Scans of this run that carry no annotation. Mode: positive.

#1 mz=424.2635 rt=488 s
184.073 (5.1%)  202.067 (3.4%)  223.113 (16.7%)  225.128 (18.0%)  236.159 (3.7%)  246.995 (7.9%)  251.141 (100.0%)  252.144 (16.4%)  253.146 (5.1%)  266.136 (3.7%)  301.163 (15.5%)  302.171 (3.8%)  329.073 (9.1%)  329.189 (27.3%)  330.189 (4.2%)  363.169 (3.8%)  391.205 (3.8%)  422.377 (5.1%)

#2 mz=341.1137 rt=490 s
225.049 (4.2%)  226.054 (14.8%)  259.036 (100.0%)  260.041 (20.6%)  261.035 (7.7%)

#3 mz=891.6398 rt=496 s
191.143 (13.4%)  343.204 (8.4%)  382.310 (100.0%)  383.312 (24.9%)  384.318 (5.6%)  510.334 (4.7%)

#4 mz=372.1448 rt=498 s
191.141 (5.8%)  260.021 (27.7%)  261.021 (4.0%)  316.081 (100.0%)  317.084 (12.7%)  372.147 (44.2%)

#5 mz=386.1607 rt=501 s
166.983 (3.1%)  187.149 (4.3%)  189.077 (2.4%)  196.166 (4.7%)  219.186 (2.7%)  226.167 (2.5%)  260.021 (70.6%)  260.063 (2.3%)  260.209 (2.7%)  261.019 (6.1%)  261.052 (2.5%)  262.015 (9.8%)  286.271 (2.4%)  288.060 (2.4%)  300.047 (2.6%)  368.358 (3.2%)  384.327 (4.9%)  386.159 (100.0%)

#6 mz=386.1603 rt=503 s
168.007 (4.9%)  189.162 (4.1%)  202.165 (4.2%)  203.034 (3.6%)  209.186 (3.8%)  211.069 (4.3%)  218.151 (4.3%)  220.093 (4.9%)  232.174 (10.4%)  252.074 (4.4%)  254.997 (4.7%)  260.020 (96.5%)  261.021 (8.1%)  261.193 (3.9%)  311.296 (3.8%)  367.338 (3.7%)  383.224 (4.9%)  386.162 (100.0%)

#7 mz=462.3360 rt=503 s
184.132 (11.1%)  191.145 (78.3%)  192.145 (9.2%)  217.160 (17.5%)  227.110 (9.0%)  239.144 (100.0%)  240.149 (17.2%)  247.204 (54.5%)  248.209 (25.1%)  292.081 (39.1%)  293.094 (8.5%)  295.207 (55.5%)  296.205 (15.3%)  299.041 (12.6%)  311.201 (13.4%)  319.090 (30.7%)  342.205 (8.2%)  381.122 (10.3%)

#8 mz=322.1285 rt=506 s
167.994 (46.9%)  169.001 (11.7%)  169.989 (12.1%)  195.107 (9.1%)  196.164 (5.6%)  205.195 (22.6%)  206.028 (8.9%)  223.192 (11.0%)  228.047 (5.7%)  236.074 (11.9%)  238.212 (8.9%)  240.234 (21.3%)  260.148 (6.5%)  263.238 (21.5%)  264.237 (10.6%)  322.127 (100.0%)

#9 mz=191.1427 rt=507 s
175.114 (35.7%)  191.142 (100.0%)

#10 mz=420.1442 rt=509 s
168.000 (4.6%)  179.087 (3.5%)  197.094 (16.1%)  225.161 (3.9%)  239.143 (13.9%)  253.158 (82.6%)  254.160 (18.0%)  255.167 (6.3%)  260.019 (45.7%)  261.019 (4.8%)  263.020 (3.9%)  316.084 (68.4%)  317.090 (10.7%)  364.040 (3.8%)  364.081 (100.0%)  365.084 (20.9%)  366.074 (9.4%)  420.143 (38.6%)

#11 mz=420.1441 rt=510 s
167.994 (10.3%)  195.122 (6.1%)  211.108 (8.9%)  228.228 (8.1%)  239.142 (16.8%)  253.158 (54.4%)  254.161 (20.0%)  260.020 (26.6%)  261.024 (7.7%)  262.013 (8.8%)  316.085 (31.0%)  336.201 (7.2%)  364.081 (100.0%)  365.086 (26.0%)  367.082 (6.6%)  370.718 (5.9%)  389.298 (6.6%)  420.145 (26.4%)

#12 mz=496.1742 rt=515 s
167.081 (15.9%)  181.106 (22.1%)  182.066 (17.6%)  191.085 (27.1%)  193.098 (36.9%)  207.116 (79.1%)  208.115 (23.6%)  219.120 (35.0%)  220.121 (18.8%)  239.069 (15.1%)  251.069 (30.7%)  270.043 (45.8%)  281.112 (15.6%)  284.057 (100.0%)  288.198 (16.6%)  413.181 (17.5%)  494.327 (16.4%)  494.465 (21.3%)

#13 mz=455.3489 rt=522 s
189.120 (1.1%)  200.091 (2.1%)  203.190 (1.8%)  211.129 (1.8%)  218.051 (1.3%)  222.198 (1.2%)  233.193 (2.9%)  239.166 (1.1%)  339.183 (1.1%)  359.325 (3.3%)  373.225 (1.2%)  396.283 (1.4%)  411.265 (1.2%)  437.339 (18.5%)  438.281 (1.2%)  438.343 (12.0%)  453.330 (2.1%)  455.349 (100.0%)

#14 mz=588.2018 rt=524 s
196.080 (11.8%)  251.047 (14.7%)  277.058 (13.0%)  299.141 (16.5%)  300.142 (19.8%)  309.282 (11.0%)  325.156 (29.3%)  362.066 (24.4%)  403.207 (100.0%)  404.209 (49.4%)  406.273 (13.5%)  466.127 (84.1%)  467.129 (22.4%)  468.134 (13.5%)  570.193 (50.0%)  571.189 (16.4%)  585.360 (16.9%)  586.553 (11.0%)

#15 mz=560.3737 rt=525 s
173.132 (100.0%)  174.139 (12.1%)  185.134 (18.4%)  186.141 (11.4%)  196.095 (12.0%)  255.209 (9.7%)  270.987 (11.3%)  278.171 (19.7%)  311.290 (17.4%)  355.227 (10.3%)  385.322 (10.8%)  415.258 (12.9%)  479.125 (12.1%)  529.402 (10.7%)  557.398 (12.7%)  558.395 (12.0%)  558.421 (14.4%)  558.510 (11.5%)

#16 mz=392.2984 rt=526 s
181.102 (100.0%)  182.102 (9.2%)  183.115 (9.2%)  195.120 (16.5%)  197.096 (14.0%)  209.128 (13.4%)  221.133 (12.6%)  234.143 (9.8%)  248.158 (9.5%)  249.166 (20.4%)  250.158 (12.0%)  268.192 (8.8%)  275.186 (32.2%)  292.211 (8.5%)  293.194 (91.0%)  294.196 (27.2%)  295.206 (11.9%)  392.301 (23.4%)

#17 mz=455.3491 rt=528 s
185.131 (10.1%)  189.123 (7.8%)  189.165 (8.2%)  199.107 (7.7%)  204.130 (7.8%)  269.182 (9.4%)  281.042 (7.8%)  289.257 (8.0%)  302.085 (7.8%)  335.245 (10.6%)  359.190 (7.3%)  372.192 (19.4%)  378.090 (12.1%)  381.271 (7.1%)  402.201 (8.5%)  437.335 (23.6%)  438.341 (15.1%)  455.348 (100.0%)

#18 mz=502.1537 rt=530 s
188.120 (15.1%)  205.066 (15.9%)  219.088 (15.8%)  219.141 (20.3%)  223.038 (17.4%)  234.102 (14.7%)  235.118 (22.7%)  242.157 (14.6%)  247.078 (44.5%)  251.047 (14.6%)  275.158 (21.2%)  279.108 (100.0%)  280.109 (13.7%)  303.141 (43.7%)  446.094 (43.7%)  447.093 (33.1%)  500.510 (14.0%)  502.148 (88.3%)

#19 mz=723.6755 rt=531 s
198.185 (4.7%)  239.235 (8.6%)  245.230 (5.1%)  354.222 (4.5%)  362.343 (100.0%)  363.344 (22.8%)  391.329 (4.9%)  392.316 (4.5%)  409.341 (7.2%)  455.162 (4.5%)  549.486 (52.2%)  550.496 (13.6%)  551.500 (10.8%)  552.524 (6.5%)  720.520 (5.8%)  721.404 (4.5%)  721.476 (5.2%)  721.610 (11.2%)

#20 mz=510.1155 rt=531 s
176.144 (74.8%)  193.152 (17.4%)  196.065 (16.3%)  206.162 (16.5%)  238.131 (20.0%)  261.057 (24.0%)  287.164 (19.8%)  310.157 (53.1%)  311.154 (25.0%)  343.128 (100.0%)  344.133 (21.9%)  345.051 (43.2%)  355.330 (17.1%)  391.209 (58.5%)  394.283 (17.4%)  410.299 (16.7%)  453.212 (16.9%)  508.474 (38.0%)

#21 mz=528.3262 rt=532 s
181.065 (9.7%)  195.083 (9.0%)  209.132 (43.8%)  226.130 (9.8%)  251.148 (15.4%)  252.118 (5.5%)  258.002 (9.3%)  301.155 (8.9%)  330.187 (6.6%)  355.207 (7.7%)  362.067 (100.0%)  363.070 (14.6%)  433.247 (6.2%)  446.210 (15.8%)  495.267 (6.2%)  517.313 (5.7%)  526.391 (6.7%)  526.540 (6.5%)

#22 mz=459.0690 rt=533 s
167.993 (100.0%)  168.997 (29.8%)  179.992 (19.3%)  186.037 (12.3%)  202.120 (15.1%)  202.169 (15.5%)  237.129 (13.2%)  241.918 (16.3%)  274.067 (37.0%)  292.081 (60.9%)  293.082 (30.2%)  329.169 (13.1%)  345.160 (19.8%)  359.324 (16.9%)  361.328 (12.9%)  413.255 (14.7%)  456.456 (21.5%)  457.346 (17.4%)

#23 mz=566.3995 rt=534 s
191.140 (100.0%)  228.118 (12.1%)  232.137 (14.6%)  239.143 (95.9%)  240.154 (18.7%)  246.152 (15.4%)  281.146 (12.0%)  301.201 (12.3%)  310.305 (15.0%)  311.269 (14.9%)  351.262 (34.4%)  356.123 (12.4%)  399.263 (76.1%)  400.268 (19.6%)  525.261 (12.5%)  548.411 (12.6%)  563.414 (24.5%)  564.400 (14.2%)

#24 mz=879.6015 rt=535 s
296.222 (1.5%)  305.980 (1.4%)  311.296 (8.3%)  312.302 (4.5%)  323.144 (1.5%)  340.195 (1.6%)  372.165 (2.1%)  378.313 (2.0%)  477.196 (1.7%)  489.322 (1.5%)  495.295 (1.9%)  553.245 (1.8%)  561.465 (1.6%)  575.505 (1.7%)  877.468 (2.8%)  877.516 (1.6%)  877.654 (1.4%)  879.603 (100.0%)

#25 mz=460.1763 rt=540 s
189.126 (25.8%)  190.131 (4.2%)  197.098 (3.1%)  222.105 (3.1%)  237.127 (100.0%)  238.131 (18.0%)  300.050 (5.2%)  348.047 (4.1%)  356.114 (4.8%)  404.112 (61.0%)  405.115 (14.9%)  406.115 (3.9%)  460.175 (16.4%)

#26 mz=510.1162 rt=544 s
167.996 (13.7%)  176.144 (55.1%)  176.184 (5.6%)  177.147 (11.7%)  206.098 (5.3%)  208.118 (5.6%)  227.065 (12.1%)  228.074 (6.1%)  261.052 (12.4%)  262.058 (6.4%)  277.066 (5.5%)  310.150 (33.1%)  311.152 (14.2%)  343.131 (100.0%)  344.133 (26.8%)  345.133 (7.9%)  507.319 (4.6%)  508.493 (4.8%)

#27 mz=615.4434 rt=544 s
191.147 (1.9%)  239.140 (2.5%)  259.167 (2.8%)  265.160 (3.8%)  277.222 (2.9%)  295.208 (14.3%)  296.215 (6.4%)  327.210 (2.0%)  329.248 (4.5%)  343.205 (15.7%)  344.208 (4.6%)  450.135 (2.8%)  463.272 (3.5%)  464.269 (2.6%)  597.563 (7.4%)  598.562 (3.1%)  612.376 (2.6%)  615.443 (100.0%)

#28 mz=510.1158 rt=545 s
167.994 (18.5%)  176.144 (48.2%)  177.149 (11.1%)  193.148 (13.6%)  206.097 (32.6%)  228.064 (14.9%)  232.206 (10.8%)  251.047 (17.5%)  253.074 (11.1%)  277.070 (33.8%)  300.152 (11.9%)  310.147 (45.2%)  343.128 (100.0%)  344.138 (16.4%)  480.210 (11.5%)  507.364 (11.7%)  507.440 (11.1%)  508.483 (37.5%)

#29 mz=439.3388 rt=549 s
167.992 (13.9%)  187.171 (7.0%)  195.112 (8.2%)  197.146 (10.6%)  247.205 (6.7%)  256.259 (11.4%)  257.269 (8.6%)  272.205 (8.8%)  273.215 (9.6%)  309.224 (6.8%)  321.003 (8.9%)  337.301 (7.5%)  354.316 (6.9%)  360.287 (11.3%)  360.324 (7.7%)  436.390 (7.7%)  437.335 (28.1%)  439.338 (100.0%)

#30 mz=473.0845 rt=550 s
167.994 (59.3%)  169.003 (4.3%)  169.986 (3.5%)  174.035 (4.2%)  179.993 (8.6%)  189.126 (5.2%)  207.995 (6.7%)  260.022 (3.3%)  278.105 (14.0%)  279.105 (3.6%)  288.085 (5.3%)  306.097 (100.0%)  307.100 (13.5%)  308.091 (6.4%)  309.101 (4.6%)  322.070 (5.6%)  361.345 (3.0%)

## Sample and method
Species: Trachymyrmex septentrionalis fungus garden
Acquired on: maXis
Extract: dichloromethane/methanol
Method: C18 reversed phase, ESI, maXis Q-TOF
Material: fungus garden
Project: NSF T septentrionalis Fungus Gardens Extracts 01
